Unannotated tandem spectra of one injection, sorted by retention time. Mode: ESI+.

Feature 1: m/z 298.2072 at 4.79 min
120.0840 68
146.0560 67
156.0809 52
159.0663 999
160.0660 134
172.0755 934
173.0818 215
174.0560 70
175.0622 62
181.0612 53
183.0597 126
184.0751 338
185.0792 121
186.0816 160
188.0706 103
199.0938 95
210.0911 142
211.0966 66
212.1024 88
217.0713 62
263.1129 54
296.1949 527

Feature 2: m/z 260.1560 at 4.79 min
130.0691 113
146.0570 152
147.0664 267
148.0620 69
159.0713 44
161.0470 53
162.0570 76
175.0625 999
176.0658 258
186.0546 359
188.0699 267
189.0748 62
202.0824 48
227.1691 64
252.9461 46
258.1555 101

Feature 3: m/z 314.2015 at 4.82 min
146.0591 135
158.0559 412
159.0672 999
162.0539 495
172.0738 589
173.0818 179
174.0548 162
175.0616 843
176.0648 268
180.0693 148
183.0694 266
184.0730 801
185.0788 256
189.0810 144
198.0899 533
212.1058 164
216.0976 144
226.1150 196
240.1405 146
296.2046 196
297.2072 139
312.2301 352

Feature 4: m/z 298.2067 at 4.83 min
128.9375 58
129.0678 70
145.0449 63
146.0600 87
158.0599 155
159.0676 765
160.0717 60
172.0736 756
173.0780 206
183.0657 130
184.0745 624
185.0823 428
186.0802 132
189.0747 70
196.0743 110
198.0909 123
200.0735 69
210.0916 438
211.1011 115
212.1065 60
214.1198 90
296.2001 999

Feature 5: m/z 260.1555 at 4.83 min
133.0497 79
146.0576 103
147.0672 224
148.0620 106
149.0720 52
159.0632 101
160.0697 54
172.0770 54
174.0528 207
175.0629 999
176.0624 150
186.0541 323
188.0696 202
189.0771 49
190.0925 65
198.9287 56
202.0787 110
258.1510 195

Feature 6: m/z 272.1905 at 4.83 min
136.0313 97
146.0602 73
147.0709 80
158.0570 108
159.0691 999
160.0777 66
168.0786 125
172.0791 319
173.0818 205
175.0624 180
176.0631 108
184.0774 604
185.0805 367
186.0862 284
186.1499 135
187.0729 69
198.0847 132
205.1621 104
215.0568 125
259.1267 66
270.1857 888

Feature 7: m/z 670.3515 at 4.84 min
85.0283 506
113.0516 197
153.1232 253
169.0386 232
170.9917 267
171.0667 246
171.1356 605
171.9934 218
189.1448 338
211.1258 359
245.0305 204
263.0446 218
315.0960 689
333.1263 232
349.1538 232
357.1860 204
381.2581 999
433.1566 204
503.2374 422
527.3217 359
537.2269 317
561.2937 267

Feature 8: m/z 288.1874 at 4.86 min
146.0585 127
147.0657 69
148.0711 22
174.0526 62
175.0611 641
176.0644 93
186.0543 699
187.0584 99
188.0695 268
189.0767 55
200.0701 66
201.0755 33
202.0837 53
286.1799 999

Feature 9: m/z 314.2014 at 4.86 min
146.0562 204
147.0675 119
158.0589 123
159.0645 999
160.0758 148
162.0541 163
172.0746 773
174.0575 148
175.0610 703
176.0648 385
184.0749 141
185.0854 116
186.0890 128
188.0670 616
189.0749 125
198.0904 475
211.0964 125
212.1057 220
214.1186 139
216.1027 148
226.1230 137
312.2271 573

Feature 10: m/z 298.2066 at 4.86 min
145.0627 37
146.0601 38
158.0578 124
159.0663 999
160.0713 71
168.0733 45
172.0747 554
173.0808 84
174.0815 37
183.0680 77
184.0744 725
185.0806 249
186.0867 172
196.0736 66
197.0828 71
198.0895 201
199.0950 58
211.1083 61
212.1040 73
214.1139 38
222.0204 41
296.2060 154

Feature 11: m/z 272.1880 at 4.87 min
106.0608 87
115.0530 83
143.8194 141
146.0564 69
159.0654 999
160.0743 112
162.0517 69
168.0622 105
172.0747 919
173.0820 91
175.0628 271
176.0681 112
184.0716 525
185.0806 329
186.0700 105
187.0905 83
188.0717 112
198.0817 87
247.9830 83
270.1814 507

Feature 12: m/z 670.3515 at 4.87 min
83.0477 156
137.1265 130
153.1228 239
171.1352 334
172.1440 148
203.0132 152
211.1357 213
220.0303 126
239.0905 126
269.1023 161
287.2014 130
300.0153 135
313.1396 126
315.0966 625
317.1260 221
381.2563 999
409.1631 235
503.2477 391
519.1866 156
527.3152 287
537.2215 191
561.3002 239

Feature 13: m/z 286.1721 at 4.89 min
146.0579 81
147.0670 45
159.0707 26
174.0536 61
175.0626 446
176.0658 62
186.0549 999
187.0583 129
188.0705 191
189.0779 39
200.0685 61
201.0775 34
202.0853 96
216.0968 21

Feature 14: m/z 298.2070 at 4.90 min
118.0673 47
120.0425 84
146.0628 82
159.0670 821
160.0699 229
168.0820 47
172.0748 436
173.0824 102
175.0645 74
176.0638 46
177.0462 41
184.0725 999
185.0812 381
186.0848 200
198.0912 215
210.0949 52
212.1111 35
214.1145 35
217.0814 35
252.3187 38
254.2767 42
296.1992 172

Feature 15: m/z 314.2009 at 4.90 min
130.0645 114
146.0570 271
147.0685 102
158.0627 106
159.0674 999
160.0726 359
162.0618 102
172.0719 503
174.0507 170
175.0619 595
176.0696 166
183.0674 102
184.0749 191
186.0860 131
188.0676 758
189.0776 120
198.0918 137
200.0781 129
212.0985 133
227.0971 110
272.1938 97
312.2307 931

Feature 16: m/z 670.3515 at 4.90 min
85.0282 278
153.1270 192
156.9805 84
171.0643 194
171.1386 189
203.0138 180
211.1275 210
227.0929 208
239.0911 221
245.0309 176
263.0465 107
315.1009 650
333.1110 89
373.1628 103
381.2590 999
391.1543 107
409.1751 89
410.1886 105
503.2421 338
527.3158 246
537.2288 283
562.3043 132

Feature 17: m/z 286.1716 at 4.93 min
130.0605 24
146.0607 128
147.0674 91
148.0709 28
174.0534 109
175.0625 876
176.0638 97
186.0554 999
187.0571 136
188.0695 341
189.0776 56
190.0764 22
199.0680 28
200.0701 60
201.0778 66
202.0852 61
214.0865 41

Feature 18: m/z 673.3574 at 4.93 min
85.0289 97
129.0560 137
153.0605 84
185.0121 119
193.0897 88
203.0235 131
211.1286 193
212.1315 124
263.0391 88
315.1047 779
316.1025 233
333.1111 286
381.2609 999
382.2668 398
391.1039 119
409.1754 100
503.2474 295
504.2443 117
527.3188 598
528.3125 119
537.2175 184
538.2227 86

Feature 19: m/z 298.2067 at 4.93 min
142.0674 37
146.0686 41
158.1892 43
159.0689 999
160.0744 90
161.0756 67
172.0747 630
173.0838 74
174.0801 43
176.0696 61
183.0680 90
184.0750 931
185.0844 540
186.0902 164
187.0916 63
188.0631 40
198.0906 121
200.1005 58
214.1187 40
224.1161 49
242.1570 63
296.1964 161

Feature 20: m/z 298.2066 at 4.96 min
145.0579 51
146.0549 55
158.0552 87
159.0685 899
160.0714 168
167.0774 24
168.0807 223
171.0595 25
172.0746 521
173.0776 140
183.0680 28
184.0751 999
185.0811 899
186.0904 307
187.0944 41
188.0707 28
198.0931 159
199.0969 68
214.1193 32
244.1748 26
270.7585 30
296.2073 53

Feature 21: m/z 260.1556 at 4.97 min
105.0333 60
130.0699 66
146.0616 178
147.0697 205
148.0769 123
156.0798 68
159.0701 123
160.0659 88
172.0781 99
175.0628 999
176.0623 192
184.0784 63
186.0629 74
187.0579 60
188.0661 287
189.0759 90
203.0870 77
212.1052 52
258.1563 93
258.2570 57

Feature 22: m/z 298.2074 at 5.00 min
130.0635 34
158.0602 34
159.0683 858
160.0697 88
168.0804 157
172.0754 718
173.0820 135
174.0893 36
184.0748 999
185.0823 715
186.0893 281
187.0998 37
198.0913 118

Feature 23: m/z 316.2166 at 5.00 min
146.0607 66
147.0649 54
158.0564 23
159.0672 346
160.0680 41
162.0567 78
163.0602 25
172.0755 111
174.0552 81
175.0619 296
176.0674 64
177.0660 27
184.0759 25
186.0779 27
188.0708 199
189.0723 69
198.0953 28
200.1000 23
202.0846 34
214.1209 25
298.2140 27
314.2105 999

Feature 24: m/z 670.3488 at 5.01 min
85.0228 185
101.0605 152
135.1264 135
171.0645 185
171.1382 126
175.0334 156
213.0526 126
245.0268 118
245.0966 143
263.0415 160
263.1552 143
275.0645 152
288.1945 131
300.2230 118
301.1323 156
315.1048 717
333.1133 190
380.1133 122
381.2622 999
409.1694 164
503.2399 219
527.3279 333

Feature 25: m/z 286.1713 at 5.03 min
146.0623 124
147.0677 81
158.0565 21
159.0623 36
174.0533 68
175.0623 592
176.0686 48
184.0798 21
186.0551 999
187.0601 70
188.0706 307
189.0724 37
200.0712 62
201.0755 86
202.0898 119
214.0841 32

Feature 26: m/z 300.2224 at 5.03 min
159.0672 398
160.0728 73
168.0811 31
172.0759 265
173.0809 59
184.0745 180
185.0811 211
186.0855 47
198.0883 24
298.2162 999

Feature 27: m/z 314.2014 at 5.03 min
130.0672 73
143.0947 55
146.0610 141
147.0658 70
159.0688 442
160.0724 63
162.0546 296
172.0742 157
174.0564 77
175.0620 999
176.0649 430
184.0768 68
186.0898 252
188.0691 768
189.0682 107
202.0885 73
209.0893 63
228.1011 64
263.1208 86
270.1919 63
298.2140 92
312.2299 227

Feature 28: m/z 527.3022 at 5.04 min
135.1117 182
170.0686 153
209.1118 233
211.1264 744
212.1327 372
242.1530 284
260.1756 182
277.9372 226
300.1931 189
316.2391 175
348.2509 226
357.1886 984
358.1839 211
361.2404 182
369.0479 153
381.2634 999
383.2768 233
423.3054 160
425.2091 175
452.3372 168
477.3053 204
493.0156 248

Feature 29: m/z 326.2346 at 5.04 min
77.0331 88
144.0493 119
146.0263 134
159.0732 451
172.0739 411
173.0742 63
178.0231 73
183.0676 68
184.0714 363
185.0219 50
185.0826 131
186.0899 141
190.0343 449
191.0440 76
198.0923 368
199.0915 262
200.1001 103
201.1112 50
214.1148 48
226.1241 76
227.1220 61
324.2338 999

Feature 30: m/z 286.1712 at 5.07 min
146.0614 111
147.0711 91
159.0708 33
160.0681 28
162.0556 37
173.0824 24
174.0562 83
175.0610 577
176.0662 105
184.0757 40
186.0540 999
187.0581 138
188.0710 259
189.0723 97
200.0733 129
201.0777 50
202.0844 108
214.0854 30
284.1947 21

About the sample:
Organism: Pseudomonas aeruginosa
Mass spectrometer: microTOF LC
Preparation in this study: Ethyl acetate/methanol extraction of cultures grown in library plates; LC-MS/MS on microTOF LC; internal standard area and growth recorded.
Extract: ethyl acetate/methanol
Strain: PA14
Genotype: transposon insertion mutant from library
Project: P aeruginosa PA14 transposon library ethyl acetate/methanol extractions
